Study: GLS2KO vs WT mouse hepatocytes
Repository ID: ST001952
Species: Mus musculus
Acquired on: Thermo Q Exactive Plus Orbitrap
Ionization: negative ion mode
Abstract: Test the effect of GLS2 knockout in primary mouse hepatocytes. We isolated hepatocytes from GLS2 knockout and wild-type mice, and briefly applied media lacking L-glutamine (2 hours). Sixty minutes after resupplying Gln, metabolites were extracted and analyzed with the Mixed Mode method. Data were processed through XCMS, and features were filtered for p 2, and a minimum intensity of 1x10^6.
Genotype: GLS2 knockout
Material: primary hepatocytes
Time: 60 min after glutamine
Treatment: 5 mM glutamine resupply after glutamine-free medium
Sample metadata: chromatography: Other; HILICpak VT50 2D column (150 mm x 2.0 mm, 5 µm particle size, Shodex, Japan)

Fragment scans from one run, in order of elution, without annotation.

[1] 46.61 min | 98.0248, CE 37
strong (>30%): 63.2199 70.8726 74.8388 81.1962 85.2795

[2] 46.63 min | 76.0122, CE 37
strong (>30%): 76.0122
medium (5-30%): 60.4975 72.2889

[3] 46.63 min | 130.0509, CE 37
strong (>30%): 54.5717 72.4084 76.3112 113.0266

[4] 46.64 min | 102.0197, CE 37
strong (>30%): 64.0595 72.4993 73.5203 73.6611 88.6941

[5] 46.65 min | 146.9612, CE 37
strong (>30%): 70.7475 82.6263 129.0328

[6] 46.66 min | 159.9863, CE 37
strong (>30%): 61.9882
medium (5-30%): 69.1579 81.5384 87.7990

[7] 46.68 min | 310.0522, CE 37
strong (>30%): 57.9119 102.0560 104.0869 170.0442 174.0779

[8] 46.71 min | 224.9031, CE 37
strong (>30%): 126.9051
weak (<5%): 224.9040

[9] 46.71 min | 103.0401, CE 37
strong (>30%): 52.0863 53.7189 59.0913 90.4993 93.8684 101.1667

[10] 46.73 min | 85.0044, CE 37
strong (>30%): 85.0044
medium (5-30%): 65.9558 73.4971 82.5620

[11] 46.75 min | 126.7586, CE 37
strong (>30%): 126.9052
weak (<5%): 127.0494

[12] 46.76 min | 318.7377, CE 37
strong (>30%): 318.7375
medium (5-30%): 126.9050
weak (<5%): 180.7964 205.9386

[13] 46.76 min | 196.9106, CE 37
strong (>30%): 126.9053
medium (5-30%): 196.9111
weak (<5%): 51.6205 59.7626 61.7748 82.6407 88.7037 97.6350 137.6492

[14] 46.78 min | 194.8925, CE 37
strong (>30%): 126.9052
weak (<5%): 194.8930

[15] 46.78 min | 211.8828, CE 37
strong (>30%): 126.9052
medium (5-30%): 63.1729 211.8828
weak (<5%): 52.8877

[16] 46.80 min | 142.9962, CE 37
strong (>30%): 75.0087
medium (5-30%): 72.0785
weak (<5%): 136.2717

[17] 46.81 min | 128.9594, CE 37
strong (>30%): 50.8494 59.0977 75.1701

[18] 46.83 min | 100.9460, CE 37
strong (>30%): 100.9460
medium (5-30%): 50.8509 55.0149 56.4940 57.1795 97.9994 98.5734

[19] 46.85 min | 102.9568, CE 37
strong (>30%): 57.9695 65.9401

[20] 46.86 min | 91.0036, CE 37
strong (>30%): 52.7394 52.9132 57.9584 58.2127 62.3221 65.2716 77.5145 83.1961

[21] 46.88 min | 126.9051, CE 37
strong (>30%): 126.9052

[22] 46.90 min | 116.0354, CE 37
strong (>30%): 51.6449 72.3412 79.1501 89.0145 97.6471 116.0340

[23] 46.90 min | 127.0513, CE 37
strong (>30%): 126.9052
weak (<5%): 127.0496

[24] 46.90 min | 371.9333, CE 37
strong (>30%): 126.9054
medium (5-30%): 75.0686 187.1621 233.1282 346.7009

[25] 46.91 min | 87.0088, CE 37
strong (>30%): 51.6166 53.7955 55.8132 72.0053 72.4527 72.6066 78.4807

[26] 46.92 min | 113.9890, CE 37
strong (>30%): 52.3803 110.4833

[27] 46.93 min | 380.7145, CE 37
strong (>30%): 126.9052
medium (5-30%): 380.7155
weak (<5%): 70.3534 75.8024 277.9717

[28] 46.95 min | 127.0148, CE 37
strong (>30%): 126.9050

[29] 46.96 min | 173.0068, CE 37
strong (>30%): 75.0087 154.9473

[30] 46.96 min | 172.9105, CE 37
strong (>30%): 75.0088 154.9476
weak (<5%): 161.8547

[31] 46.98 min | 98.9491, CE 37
strong (>30%): 98.9491
weak (<5%): 50.0811 54.1533 54.2524 57.3072 60.9315 72.3589 80.2416 82.9543

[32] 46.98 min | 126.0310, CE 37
strong (>30%): 55.7115 61.9457 67.2410 69.4947 126.0309

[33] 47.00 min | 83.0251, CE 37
strong (>30%): 83.0252
medium (5-30%): 75.5932

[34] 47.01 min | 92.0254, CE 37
strong (>30%): 65.0145 92.0256
medium (5-30%): 56.7250 79.8323

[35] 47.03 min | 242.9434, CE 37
strong (>30%): 146.9612 174.9566
medium (5-30%): 57.9426 118.9662 183.2327

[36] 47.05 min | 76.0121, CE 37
strong (>30%): 76.0120
medium (5-30%): 73.0291

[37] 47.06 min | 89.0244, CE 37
strong (>30%): 89.0245
weak (<5%): 71.0137 71.2815 87.0087

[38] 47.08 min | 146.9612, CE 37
strong (>30%): 54.1015 67.3528 72.5437 72.7249 76.6969 92.6853 96.5246 107.9918 121.7501 127.1979

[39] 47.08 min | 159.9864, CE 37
strong (>30%): 61.9883
medium (5-30%): 51.1420 53.1084 150.9488

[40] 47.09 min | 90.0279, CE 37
strong (>30%): 57.0077 65.1899 70.4354 90.0277

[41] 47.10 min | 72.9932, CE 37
strong (>30%): 52.1095 61.8633 72.9933

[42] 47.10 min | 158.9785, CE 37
strong (>30%): 130.9836
medium (5-30%): 54.6686 60.3831 62.7079 70.2550 91.7460 101.9142 102.9888

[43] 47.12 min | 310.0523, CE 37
strong (>30%): 95.0963 102.0563 117.9855 170.0449 211.1857

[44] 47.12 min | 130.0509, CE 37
strong (>30%): 57.1107 95.5521 95.5740

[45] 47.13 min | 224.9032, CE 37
strong (>30%): 126.9051
weak (<5%): 224.9034

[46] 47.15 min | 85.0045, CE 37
strong (>30%): 85.0043
medium (5-30%): 62.1426 71.9280 72.8837 74.3943

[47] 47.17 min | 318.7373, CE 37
strong (>30%): 318.7374
medium (5-30%): 126.9051 263.0014
weak (<5%): 73.0633

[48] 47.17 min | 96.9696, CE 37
strong (>30%): 78.9592
medium (5-30%): 63.2340 72.3494

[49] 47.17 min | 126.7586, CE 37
strong (>30%): 126.9051

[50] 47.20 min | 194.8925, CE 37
strong (>30%): 126.9050
weak (<5%): 194.8912

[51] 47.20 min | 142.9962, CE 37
strong (>30%): 75.0088
medium (5-30%): 67.8012 96.4549
weak (<5%): 85.6068
